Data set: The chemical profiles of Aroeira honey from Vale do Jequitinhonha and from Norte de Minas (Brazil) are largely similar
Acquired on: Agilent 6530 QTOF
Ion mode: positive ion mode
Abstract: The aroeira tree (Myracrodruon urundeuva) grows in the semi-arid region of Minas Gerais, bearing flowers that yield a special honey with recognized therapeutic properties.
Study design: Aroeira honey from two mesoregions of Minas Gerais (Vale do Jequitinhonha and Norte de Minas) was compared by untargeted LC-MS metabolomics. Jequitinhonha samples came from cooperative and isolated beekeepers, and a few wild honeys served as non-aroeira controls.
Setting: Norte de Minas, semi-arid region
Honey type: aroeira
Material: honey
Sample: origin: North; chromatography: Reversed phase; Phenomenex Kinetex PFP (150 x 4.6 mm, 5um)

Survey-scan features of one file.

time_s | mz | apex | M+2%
144 | 394.171 | 2.6e3 | -
144 | 462.171 | 2.6e3 | -
144 | 576.214 | 2.5e3 | -
144 | 350.143 | 2.5e3 | -
144 | 110.070 | 2.4e3 | -
144 | 219.048 | 2.4e3 | -
144 | 138.055 | 2.2e3 | -
144 | 380.155 | 2.2e3 | -
144 | 272.113 | 2.2e3 | -
144 | 184.096 | 2.1e3 | -
144 | 382.164 | 2.1e3 | -
144 | 597.109 | 2.0e3 | -
144 | 172.975 | 1.9e3 | -
144 | 114.055 | 1.8e3 | -
144 | 122.060 | 1.8e3 | -
144 | 238.123 | 1.6e3 | -
144 | 152.024 | 1.6e3 | -
144 | 242.102 | 1.6e3 | -
144 | 101.007 | 1.5e3 | -
144 | 476.187 | 1.5e3 | -
144 | 560.211 | 1.5e3 | -
144 | 422.165 | 1.4e3 | -
144 | 500.198 | 1.4e3 | -
144 | 198.076 | 1.4e3 | -
144 | 508.214 | 1.4e3 | -
144 | 650.251 | 1.3e3 | -
144 | 156.957 | 1.2e3 | -
144 | 168.065 | 1.2e3 | -
144 | 126.969 | 1.2e3 | -
144 | 268.103 | 4.7e3 | -
144 | 161.028 | 4.2e3 | -
144 | 187.017 | 3.9e3 | -
144 | 172.061 | 3.7e3 | -
144 | 293.084 | 3.3e3 | -
144 | 434.166 | 2.6e3 | -
144 | 449.003 | 2.4e3 | -
144 | 102.055 | 2.4e3 | -
144 | 118.050 | 2.2e3 | -
144 | 304.104 | 1.7e3 | -
144 | 199.021 | 1.3e3 | -
144 | 632.236 | 1.2e3 | -
145 | 397.046 | 5.4e3 | -
145 | 337.022 | 5.3e3 | -
145 | 295.114 | 5.3e3 | -
145 | 321.050 | 5.0e3 | -
145 | 704.212 | 5.0e3 | -
145 | 547.145 | 4.8e3 | -
145 | 524.654 | 4.8e3 | -
145 | 289.057 | 4.0e3 | -
145 | 355.108 | 3.9e3 | -
145 | 216.979 | 3.7e3 | -
145 | 363.604 | 3.7e3 | -
145 | 261.029 | 3.2e3 | -
145 | 622.170 | 3.1e3 | -
145 | 187.079 | 3.1e3 | -
145 | 451.614 | 2.7e3 | -
145 | 305.073 | 2.6e3 | -
145 | 433.020 | 2.5e3 | -
145 | 606.195 | 2.2e3 | -
145 | 369.587 | 1.6e3 | -
145 | 619.117 | 1.5e3 | -
145 | 412.142 | 1.5e3 | -
145 | 656.250 | 1.4e3 | -
145 | 153.039 | 1.3e3 | -
145 | 218.066 | 1.2e3 | -
145 | 170.034 | 4.9e3 | -
145 | 695.206 | 3.5e3 | -
145 | 435.636 | 2.0e3 | -
145 | 516.158 | 1.9e3 | -
145 | 784.222 | 1.4e3 | -
145 | 160.000 | 1.3e3 | -
146 | 140.986 | 1.8e3 | -
146 | 110.011 | 1.6e3 | -
146 | 768.240 | 1.5e3 | -
146 | 140.022 | 1.2e3 | -
146 | 170.081 | 2.2e3 | -
146 | 173.026 | 1.9e3 | -
146 | 938.787 | 1.4e3 | -
146 | 384.083 | 1.3e3 | -
147 | 182.996 | 3.0e3 | -
147 | 192.046 | 1.6e3 | -
147 | 487.174 | 2.6e3 | -
147 | 230.103 | 1.9e3 | -
147 | 507.111 | 1.7e3 | -
147 | 442.103 | 1.5e3 | -
147 | 457.166 | 1.4e3 | -
147 | 102.091 | 1.2e3 | -
148 | 489.101 | 4.4e3 | -
148 | 311.074 | 3.8e3 | -
148 | 263.061 | 3.7e3 | -
148 | 146.023 | 2.8e3 | -
148 | 264.076 | 2.4e3 | -
148 | 152.986 | 1.7e3 | -
148 | 345.057 | 1.6e3 | -
148 | 516.660 | 1.3e3 | -
148 | 605.176 | 4.4e3 | -
148 | 515.144 | 4.2e3 | -
148 | 137.023 | 2.9e3 | -
148 | 344.085 | 2.2e3 | -
148 | 469.169 | 2.0e3 | -
148 | 345.102 | 2.0e3 | -
148 | 630.224 | 2.0e3 | -
148 | 280.052 | 1.8e3 | -
148 | 677.196 | 1.5e3 | -
148 | 379.033 | 1.5e3 | -
149 | 205.051 | 5.2e3 | -
149 | 125.023 | 5.0e3 | -
149 | 247.083 | 4.9e3 | -
149 | 649.219 | 2.8e3 | -
149 | 101.023 | 2.6e3 | -
149 | 155.029 | 2.6e3 | -
149 | 141.054 | 2.1e3 | -
149 | 455.116 | 2.1e3 | -
149 | 425.114 | 1.6e3 | -
149 | 107.049 | 5.2e3 | -
149 | 119.049 | 4.5e3 | -
149 | 195.066 | 4.1e3 | -
149 | 351.107 | 3.6e3 | -
149 | 217.050 | 3.1e3 | -
149 | 183.065 | 2.6e3 | -
149 | 309.133 | 2.2e3 | -
149 | 213.078 | 2.0e3 | -
149 | 363.599 | 1.9e3 | -
149 | 131.049 | 1.7e3 | -
149 | 387.131 | 1.6e3 | -
149 | 120.064 | 1.5e3 | -
149 | 197.044 | 1.3e3 | -
149 | 179.034 | 1.2e3 | -
150 | 541.153 | 5.4e3 | -
150 | 901.283 | 4.4e3 | 18
150 | 186.076 | 3.5e3 | -
150 | 179.070 | 3.4e3 | -
150 | 405.139 | 3.2e3 | -
150 | 361.087 | 3.1e3 | -
150 | 133.063 | 3.0e3 | -
150 | 565.177 | 2.6e3 | -
150 | 333.092 | 2.6e3 | -
150 | 129.052 | 2.4e3 | -
150 | 423.149 | 2.4e3 | -
150 | 891.300 | 2.4e3 | -
150 | 173.044 | 2.3e3 | -
150 | 143.032 | 2.2e3 | -
150 | 103.039 | 2.2e3 | -
150 | 167.031 | 2.1e3 | -
150 | 919.292 | 2.0e3 | -
150 | 157.050 | 1.8e3 | -
150 | 175.039 | 1.8e3 | -
150 | 151.075 | 1.5e3 | -
150 | 523.143 | 1.4e3 | -
150 | 631.217 | 1.2e3 | -
150 | 161.061 | 5.6e3 | -
150 | 121.029 | 4.5e3 | -
150 | 369.117 | 4.2e3 | -
150 | 137.060 | 4.1e3 | -
150 | 153.055 | 4.0e3 | -
150 | 243.086 | 3.7e3 | -
150 | 364.089 | 3.2e3 | -
150 | 703.206 | 3.0e3 | -
150 | 121.065 | 3.0e3 | -
150 | 113.024 | 2.8e3 | -
150 | 125.060 | 2.0e3 | -
150 | 1063.334 | 2.0e3 | -
150 | 187.060 | 1.9e3 | -
150 | 469.168 | 1.8e3 | -
150 | 685.195 | 1.7e3 | -
150 | 636.183 | 1.5e3 | -
150 | 775.250 | 1.5e3 | -
150 | 176.091 | 1.4e3 | -
150 | 197.081 | 1.3e3 | -
150 | 847.250 | 1.2e3 | -
150 | 126.030 | 1.2e3 | -
150 | 495.151 | 1.2e3 | -
151 | 129.054 | 2.6e3 | -
151 | 421.136 | 2.5e3 | -
151 | 721.218 | 2.4e3 | -
151 | 865.260 | 1.5e3 | -
151 | 105.070 | 1.5e3 | -
151 | 657.203 | 1.4e3 | -
151 | 617.170 | 1.3e3 | -
151 | 317.086 | 1.2e3 | -
151 | 296.135 | 2.9e3 | -
151 | 883.269 | 1.5e3 | -
152 | 116.107 | 3.8e3 | -
152 | 294.119 | 2.7e3 | -
152 | 426.161 | 1.6e3 | -
152 | 471.186 | 1.3e3 | -
152 | 267.128 | 1.2e3 | -
152 | 205.088 | 1.2e3 | -
152 | 291.119 | 5.0e3 | -
152 | 687.177 | 4.4e3 | -
152 | 653.190 | 4.2e3 | -
152 | 666.245 | 4.1e3 | -
152 | 1319.411 | 2.3e3 | -
152 | 273.108 | 2.2e3 | -
152 | 100.076 | 1.6e3 | -
153 | 1157.360 | 3.4e3 | 40
153 | 797.232 | 2.3e3 | -
153 | 106.066 | 1.6e3 | -
153 | 1481.466 | 1.6e3 | -
153 | 492.140 | 1.5e3 | -
